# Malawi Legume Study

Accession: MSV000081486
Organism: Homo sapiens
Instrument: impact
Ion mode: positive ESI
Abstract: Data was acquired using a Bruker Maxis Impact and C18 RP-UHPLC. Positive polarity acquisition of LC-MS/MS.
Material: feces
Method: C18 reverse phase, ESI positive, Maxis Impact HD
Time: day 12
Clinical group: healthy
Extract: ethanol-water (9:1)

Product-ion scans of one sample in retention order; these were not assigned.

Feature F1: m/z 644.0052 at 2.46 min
188.1013 59
312.9760 82
324.1212 61
337.1210 59
390.9386 100
391.4167 73
449.7661 67
460.1870 69
470.9259 61
481.7387 75
523.1654 69
525.5426 84
602.3214 75
607.7168 59

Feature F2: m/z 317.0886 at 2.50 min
105.8714 12
109.0989 7
149.0124 7
149.0604 100
151.0630 11
162.0467 7
172.9872 7
177.0502 15
220.0563 10
264.0950 11
286.0920 8
286.8679 7
297.0923 10
308.3343 7

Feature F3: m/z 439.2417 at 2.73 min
119.0476 20
147.0424 87
201.0609 16
204.1004 75
256.0616 11
265.0847 11
274.1916 15
275.1732 25
292.2013 100
293.2067 15
294.2044 11
323.0921 22
334.0632 25
439.2402 43

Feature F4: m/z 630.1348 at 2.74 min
85.0266 16
129.0540 49
161.0080 11
303.0505 67
304.0574 13
325.0312 20
331.0999 41
332.1048 12
377.0168 23
395.0323 47
476.0789 31
477.0951 13
479.1116 13
630.1365 100

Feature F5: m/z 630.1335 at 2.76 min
129.0532 64
248.0116 45
299.9084 56
303.0513 100
324.0211 53
330.1066 60
331.1002 88
335.0642 55
342.0105 44
377.0101 70
479.0605 47
504.2763 45
541.0750 49
617.7857 48

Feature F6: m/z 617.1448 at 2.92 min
186.9643 32
246.9228 44
247.9345 35
267.9403 31
287.9488 32
289.9432 54
331.9492 40
371.9678 36
393.9771 32
475.9954 54
477.9892 34
540.0106 100
558.0113 58
617.1485 70

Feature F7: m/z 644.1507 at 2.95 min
85.0280 39
127.0327 30
237.0334 27
317.0636 100
331.1001 64
333.0716 27
341.0653 30
378.0464 24
382.0102 24
433.0420 33
601.7089 27
622.0228 24
627.3264 27
644.1561 96

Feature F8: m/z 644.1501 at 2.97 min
87.0590 63
185.0425 90
269.0879 59
317.0703 88
331.1046 100
341.0721 78
352.9870 63
371.9216 69
413.0415 59
444.5114 63
473.2692 63
499.6653 69
516.6229 67
554.5687 67

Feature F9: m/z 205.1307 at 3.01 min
78.0354 8
144.9881 7
178.0836 5
178.1229 25
180.8228 7
181.0142 10
187.1064 6
196.1322 5
201.0130 9
205.1290 100

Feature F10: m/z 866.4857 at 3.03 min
133.1409 21
139.0468 6
177.0543 6
310.8979 6
464.5648 6
618.8107 6
709.8863 6
721.4567 10
735.5591 9
758.4929 6
768.6298 7
801.6641 6
861.5740 7
866.4923 100

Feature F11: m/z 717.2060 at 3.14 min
75.0423 10
267.0338 11
286.1323 11
315.0500 37
355.9348 11
400.9597 11
409.0907 100
410.0935 37
468.9945 11
484.9148 10
552.9696 12
572.1473 10
574.5023 11
607.0063 14

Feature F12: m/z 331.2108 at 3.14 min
123.0530 3
147.0176 5
149.0576 14
175.1269 3
187.0070 6
194.0734 4
236.0685 4
288.9341 4
289.0567 3
295.9270 4
307.0276 4
329.1800 15
329.2397 3
331.2104 100

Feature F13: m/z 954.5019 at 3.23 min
171.0635 21
177.0533 16
189.0856 10
418.2094 11
494.0452 11
644.4990 10
678.4875 10
686.0622 10
689.9390 10
754.8885 10
782.4254 15
793.6215 11
830.3885 11
954.5104 100

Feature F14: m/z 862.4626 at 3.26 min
113.9794 7
237.1613 7
314.2812 9
435.8489 7
499.2985 7
621.5671 8
716.3694 13
716.4235 7
723.2067 8
770.0674 8
820.6163 9
827.2052 9
846.5157 8
862.4620 100

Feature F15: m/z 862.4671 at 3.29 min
226.8659 2
362.0317 2
366.0804 2
408.2885 4
536.5279 2
602.4595 2
611.0457 2
621.5523 2
681.4466 2
691.4929 2
716.3890 4
717.3837 2
860.8605 2
862.4602 100

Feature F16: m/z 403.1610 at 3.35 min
93.8886 9
147.0438 14
220.8771 9
268.8795 9
287.0670 10
312.0354 10
323.7877 9
324.0960 13
351.1320 12
352.0664 10
383.1458 13
384.0337 8
394.0927 8
403.1642 100

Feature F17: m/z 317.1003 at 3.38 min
105.0377 9
147.0268 6
148.0473 8
149.0587 100
150.0576 12
158.0446 7
258.0438 8
260.9393 16
287.1695 8
291.9770 7
299.1866 7
303.0058 11
312.9129 10
314.6839 7

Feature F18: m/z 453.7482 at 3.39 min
114.0959 2
129.0560 4
140.0662 3
145.0382 2
147.0666 3
159.1179 2
181.9909 2
257.7240 2
261.0085 2
347.1020 2
361.0815 3
414.3329 9
444.7307 2
453.7440 100

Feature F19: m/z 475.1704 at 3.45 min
191.1139 11
209.0116 14
240.1228 30
241.1347 12
243.0468 14
255.1521 12
299.1386 100
300.1447 20
309.9600 12
402.0136 12
415.4285 12
428.9219 12
471.0095 20
475.1743 17

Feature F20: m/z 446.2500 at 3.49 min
85.0199 4
129.0529 10
145.0314 4
147.0434 5
147.0636 4
177.0513 5
180.0597 4
253.1969 4
365.0947 4
391.2581 5
403.7270 4
414.3433 8
415.3492 11
446.2506 100

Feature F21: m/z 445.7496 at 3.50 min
111.0424 3
129.0541 6
129.1009 2
177.0555 5
178.0592 6
254.1971 3
270.1259 3
276.1144 3
315.8615 2
377.9866 2
378.9765 3
414.3442 2
443.2110 4
445.7509 100

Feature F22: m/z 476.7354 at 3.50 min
140.9875 8
203.0226 8
237.0305 8
299.1359 9
316.6784 12
317.1814 11
325.6798 10
326.1842 8
372.1852 6
396.3188 9
414.3364 14
445.7801 8
456.7352 7
476.7351 100

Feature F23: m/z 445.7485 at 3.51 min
129.0557 6
143.0099 3
146.0278 3
147.0634 5
165.1325 3
253.2072 3
359.0195 3
371.0217 4
396.3304 4
414.3321 7
424.6514 4
436.2468 3
437.9437 3
445.7493 100

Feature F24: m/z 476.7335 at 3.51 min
109.0663 11
117.9342 10
144.0795 11
237.0274 23
245.0267 14
316.6784 28
326.1779 11
334.0542 12
362.7018 11
396.3233 15
414.3362 37
445.7519 17
475.1626 15
476.7339 100

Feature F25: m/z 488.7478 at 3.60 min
86.0950 15
120.0820 17
223.0639 7
229.1507 17
232.9914 8
233.1655 11
261.1675 11
267.1718 8
316.7580 8
347.0172 8
361.7200 8
371.0237 9
414.3345 9
488.7526 100

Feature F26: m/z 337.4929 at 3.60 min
86.1004 63
141.0815 46
159.0786 57
160.0018 46
160.0399 48
178.9951 57
185.0523 46
193.9708 63
196.1327 59
207.0694 100
227.0219 52
281.8970 54
309.8858 59
331.2150 43

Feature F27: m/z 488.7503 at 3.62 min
86.0925 7
120.0809 12
147.1176 8
229.1211 8
233.1636 13
258.0173 7
261.1571 8
329.0156 8
355.3146 8
374.2511 7
409.2734 7
414.3409 7
486.3017 7
488.7529 100

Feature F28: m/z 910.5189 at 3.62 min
129.0527 10
147.1177 10
189.0813 7
403.0126 8
479.1281 7
570.1406 7
584.3491 7
628.4470 7
637.6927 8
675.1745 7
738.0678 8
791.0247 11
810.9733 8
910.5182 100

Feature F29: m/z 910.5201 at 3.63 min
111.0471 6
161.1278 7
400.8001 7
444.8232 6
485.9569 7
601.9744 7
657.7133 8
839.5291 6
850.2862 7
851.2158 7
892.4995 7
893.4969 7
893.5458 8
910.5145 100

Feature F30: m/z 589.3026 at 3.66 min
120.0784 6
141.0676 4
162.0926 5
164.9146 4
211.1241 7
343.1667 100
344.1690 23
449.0870 5
449.4182 5
464.2131 9
467.2405 6
487.5569 6
587.2916 6
589.3069 98

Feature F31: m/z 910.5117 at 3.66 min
136.9273 7
171.0661 15
171.1258 6
283.0295 6
379.3291 6
392.9568 6
415.0858 6
424.2292 6
474.5548 7
778.9373 6
892.5334 7
893.4990 10
908.3636 6
910.5149 100

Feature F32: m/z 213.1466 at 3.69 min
88.9557 7
93.0700 6
101.0615 7
141.0505 6
143.9948 11
149.9410 16
154.9769 9
155.9744 8
162.0026 13
165.1076 6
191.0576 8
195.0288 8
208.1158 6
213.1472 100

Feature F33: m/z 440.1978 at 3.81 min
145.0265 13
154.1905 10
169.0993 10
177.0539 100
178.0606 12
191.0724 9
220.9210 10
226.0638 9
238.0168 9
337.2072 9
365.9612 9
374.1302 10
422.1606 10
437.2826 9

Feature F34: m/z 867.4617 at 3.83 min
116.0691 76
145.1049 57
175.0654 63
177.0095 65
181.1035 57
307.1541 61
320.9877 59
379.2403 65
390.0677 61
500.9023 59
567.1620 100
706.4072 74
773.9399 65
779.6569 72

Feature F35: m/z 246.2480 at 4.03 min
78.0346 40
88.0742 42
106.0866 100
123.1182 36
153.0703 51
167.1084 40
170.9921 40
186.0505 45
199.1545 55
218.0087 44
222.9693 47
227.2177 31
241.0738 38

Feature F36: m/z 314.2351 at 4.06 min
85.0278 23
133.0453 7
149.0602 100
192.8924 7
205.1589 6
230.0795 7
233.0600 8
235.0596 6
237.1646 6
237.9474 8
242.1049 6
254.9488 7
277.9969 6
314.2348 95

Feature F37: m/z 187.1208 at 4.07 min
84.9525 6
105.9651 7
144.9585 5
146.9629 5
151.0653 5
155.9763 6
157.0468 7
163.9390 11
165.0723 6
168.0385 7
174.9917 8
176.0321 10
177.0182 7
187.1189 100

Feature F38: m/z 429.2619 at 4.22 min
125.0613 76
147.1133 84
173.9628 78
198.0257 76
215.1226 73
222.0193 73
248.1486 89
343.6604 76
361.0726 100
372.2661 95
373.6707 97
381.8449 81
384.3629 81
396.4835 76

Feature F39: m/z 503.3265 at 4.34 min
149.0587 57
271.1404 55
284.3214 73
287.0760 57
292.1721 57
333.0256 75
356.0062 80
368.1046 100
371.1744 68
430.1837 59
435.0617 66
436.1213 73
463.0120 75
478.0229 73

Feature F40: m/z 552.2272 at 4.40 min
136.9180 8
303.8285 8
383.8995 8
397.2654 10
413.2319 32
431.2327 12
432.2485 9
476.9685 9
493.1841 13
511.1992 27
512.2016 14
529.2108 100
530.2136 15
531.2151 18

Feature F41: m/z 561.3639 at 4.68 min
172.9364 8
184.0960 8
205.0870 7
261.0324 7
304.8770 9
323.8335 9
337.1059 7
354.8617 9
367.3356 9
463.5611 10
487.5434 9
523.3253 16
525.4488 9
561.3631 100

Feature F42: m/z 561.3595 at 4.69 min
109.1033 9
184.1723 10
187.0455 9
320.0812 9
339.3173 9
343.4151 9
368.3272 11
387.0289 9
431.3158 9
441.4656 9
442.2646 9
464.0102 10
505.5435 11
561.3633 100

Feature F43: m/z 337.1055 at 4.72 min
111.9838 4
156.0731 4
170.8987 3
180.1497 3
189.1636 3
232.1039 4
244.0661 4
247.1633 3
271.1230 4
280.9744 3
292.1898 4
321.1335 4
330.1275 4
337.1050 100

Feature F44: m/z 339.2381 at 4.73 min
121.0295 4
337.0654 10
337.1060 100

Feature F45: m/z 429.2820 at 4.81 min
127.0438 8
133.0999 6
257.2087 5
315.0435 7
320.2325 5
335.2079 6
346.9120 6
349.1682 6
353.0215 8
371.2227 5
413.2733 6
413.3123 8
423.0114 7
429.2830 100

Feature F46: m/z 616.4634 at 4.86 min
175.0813 48
204.9776 51
245.9374 82
246.9229 86
247.9305 48
365.3127 51
393.9661 69
413.9787 64
537.9899 61
540.0140 86
558.0128 56
599.4233 54
607.9797 48
616.4673 100

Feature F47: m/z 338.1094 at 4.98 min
174.9899 6
211.1344 9
228.9457 9
248.9066 10
257.9684 6
271.2664 10
278.0562 7
282.9932 6
311.0310 8
311.1996 10
323.1098 8
331.1639 9
334.9723 6
338.1090 100

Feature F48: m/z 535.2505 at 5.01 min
104.0792 11
149.1299 15
173.1103 13
177.0096 12
178.0334 11
185.1365 12
205.1163 12
280.1126 12
304.8860 11
365.0712 11
386.1892 11
407.0916 20
483.9520 11
535.2520 100

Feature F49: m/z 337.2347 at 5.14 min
77.0025 8
93.9928 7
148.1228 6
167.9356 7
195.0959 7
201.0135 7
227.9307 7
280.0407 6
291.0030 7
291.1924 7
305.0269 6
313.1388 7
321.1846 7
337.2373 100

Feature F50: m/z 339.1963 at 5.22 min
107.0856 7
119.0838 6
123.0800 6
179.1135 7
223.9664 7
227.0116 7
262.9559 10
286.1032 7
298.1304 6
324.0012 7
335.9082 7
337.0082 8
337.1031 100
337.1521 11

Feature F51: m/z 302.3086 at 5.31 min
84.0797 7
84.9623 12
97.9900 7
110.0764 7
111.1179 7
118.9180 7
167.0236 6
189.1674 16
212.0851 7
215.1820 7
220.0315 7
259.1446 7
282.2787 7
302.3063 100

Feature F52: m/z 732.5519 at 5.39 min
87.0435 54
117.0910 79
155.0152 49
175.1197 54
176.1369 43
221.9870 44
246.9212 54
283.0600 41
383.1721 43
498.0262 47
623.1093 47
674.1742 60
684.5986 50
732.5590 100

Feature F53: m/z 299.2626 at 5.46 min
83.0491 5
97.1003 5
131.0914 5
149.0587 5
170.0557 5
203.9833 6
225.1940 5
242.9807 6
244.1344 5
252.2686 7
253.2704 11
264.2758 13
282.2811 100
283.2780 9

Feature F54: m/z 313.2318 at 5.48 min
98.9853 6
105.0346 10
122.9533 9
149.0609 23
168.0381 7
176.0230 6
199.0501 8
237.1235 8
243.9114 7
244.1724 6
253.1230 6
277.2208 7
278.0050 8
313.2352 100

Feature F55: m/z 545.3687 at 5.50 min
140.9571 6
162.1111 14
185.0030 9
234.9692 7
251.0464 6
272.9321 7
339.9006 8
454.9450 7
477.9299 8
498.5032 6
499.0003 7
503.3383 6
542.3925 8
545.3654 100

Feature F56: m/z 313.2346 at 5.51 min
81.0766 5
84.9583 7
137.0945 3
149.0621 10
172.9461 5
173.0015 4
194.9077 4
269.1902 4
277.9833 5
283.8839 5
292.9590 4
300.0709 4
307.2955 5
313.2359 100

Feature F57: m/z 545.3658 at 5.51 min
117.0915 9
163.0340 6
210.1173 6
218.1283 7
263.0201 7
342.9249 7
382.0746 8
415.0157 7
420.2047 9
457.9954 7
472.3547 7
478.4380 7
509.0601 7
545.3649 100

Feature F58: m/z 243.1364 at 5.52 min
100.0765 8
105.0032 13
121.1006 10
129.9779 9
156.9758 7
159.1172 8
159.9964 11
178.0350 14
201.0700 7
206.0754 9
220.0126 8
220.0498 9
231.1306 7
243.1356 100

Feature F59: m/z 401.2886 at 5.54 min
85.0802 5
95.0479 5
133.0636 8
187.0163 5
231.0064 5
249.0425 7
270.0371 13
274.0070 5
355.0245 5
357.2742 7
382.0242 6
385.0833 5
399.3132 11
401.2869 100

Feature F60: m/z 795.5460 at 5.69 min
209.0980 1
234.9661 1
296.9567 1
306.9560 1
377.8773 1
495.1989 1
620.6287 1
645.7082 1
687.8124 1
716.1569 1
721.0655 1
791.5848 1
793.5359 1
795.5444 100
